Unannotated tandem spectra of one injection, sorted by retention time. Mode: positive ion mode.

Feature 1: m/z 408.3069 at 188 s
strong (>30%): 149.0236 221.1772 250.1789 266.1745 408.3104
medium (5-30%): 81.0209 150.0881 164.1042 167.0352 178.1206 192.1396 195.1241 206.1496 220.1696 222.1818 248.1638 279.1623 362.3059 391.2864 406.2943
weak (<5%): 94.0266 136.0742 206.1166 249.1754 261.1532 295.1689 309.0471 334.3075

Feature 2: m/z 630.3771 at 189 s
strong (>30%): 531.2739 630.3776
medium (5-30%): 100.1137 119.0866 263.1308 397.2029 411.1879 628.3471
weak (<5%): 55.0583 83.0865 129.0617 133.0671 217.1206 266.9959 279.1220 281.0493 307.1181 341.0225 355.0740 356.0740 357.0626 371.1137 373.0893 373.1021 447.1180 529.5911 531.0283 533.2659

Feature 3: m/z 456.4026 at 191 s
strong (>30%): 100.1146 321.2101 322.2150 323.2271 396.2570 456.4050
medium (5-30%): 257.1208 293.2374 338.2072 344.9346 396.3006 421.0786 421.2596
weak (<5%): 383.1407

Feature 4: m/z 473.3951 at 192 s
strong (>30%): 195.0371 279.0936 473.3973
medium (5-30%): 59.0634 88.0777 100.1127 116.9668 134.9790 237.0801 310.2135
weak (<5%): 148.8858 244.1946 293.1733

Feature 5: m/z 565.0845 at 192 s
strong (>30%): 371.0571
medium (5-30%): 195.0352 294.9958 310.9983 329.0059 505.2931
weak (<5%): 116.9696 134.9815 505.1868

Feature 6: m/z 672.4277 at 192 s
strong (>30%): 547.0211 672.4305
medium (5-30%): 133.0975 161.1334 161.1454 195.0369 391.3600 459.2800 509.4257 518.9863 559.0643 573.3136 577.0733 589.1221
weak (<5%): 397.2086 474.9902 475.0133 517.0176 559.1063 573.3469 589.0990 637.4696

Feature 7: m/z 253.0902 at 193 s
strong (>30%): 59.0632 116.9687 195.0370
medium (5-30%): 134.9789 253.0889
weak (<5%): 88.9385 114.9532 152.9881

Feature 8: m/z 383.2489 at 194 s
strong (>30%): 323.2258
medium (5-30%): 341.2377 383.2528
weak (<5%): 324.2272

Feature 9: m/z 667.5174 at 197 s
strong (>30%): 667.5170
medium (5-30%): 309.2114 323.2256 383.2478 607.4974
weak (<5%): 195.0396 327.2231 341.2351 365.2317 607.2581 625.5139 659.4099

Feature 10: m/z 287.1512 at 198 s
strong (>30%): 113.0626 116.9711 230.1690 234.1904 252.2085 253.0958 270.1214 270.2112 270.2227 270.2594 287.1493
medium (5-30%): 59.0643 81.0732 100.1115 100.1175 101.1145 103.0968 167.0048 195.0024 270.2420

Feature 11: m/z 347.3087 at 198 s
strong (>30%): 116.9662 139.0037 237.0935 329.2994 347.3046
medium (5-30%): 59.0621 118.0758 134.9789 243.1149 287.0827 287.2167 287.2310 329.2656 330.0779
weak (<5%): 153.0595 195.0359

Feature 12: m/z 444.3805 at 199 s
strong (>30%): 59.0628 444.3808
medium (5-30%): 100.1134 309.2116 310.2123 324.2291 384.2529
weak (<5%): 83.0869 250.1798 323.2254 342.2346 347.3085

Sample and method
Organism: Mus musculus
Sample: time: 36 weeks of age; genotype: ob/+ heterozygote; treatment: high-fat diet (54% kcal lard); material: sciatic nerve; method: QTOF positive mode; strain: BTBR
Dataset: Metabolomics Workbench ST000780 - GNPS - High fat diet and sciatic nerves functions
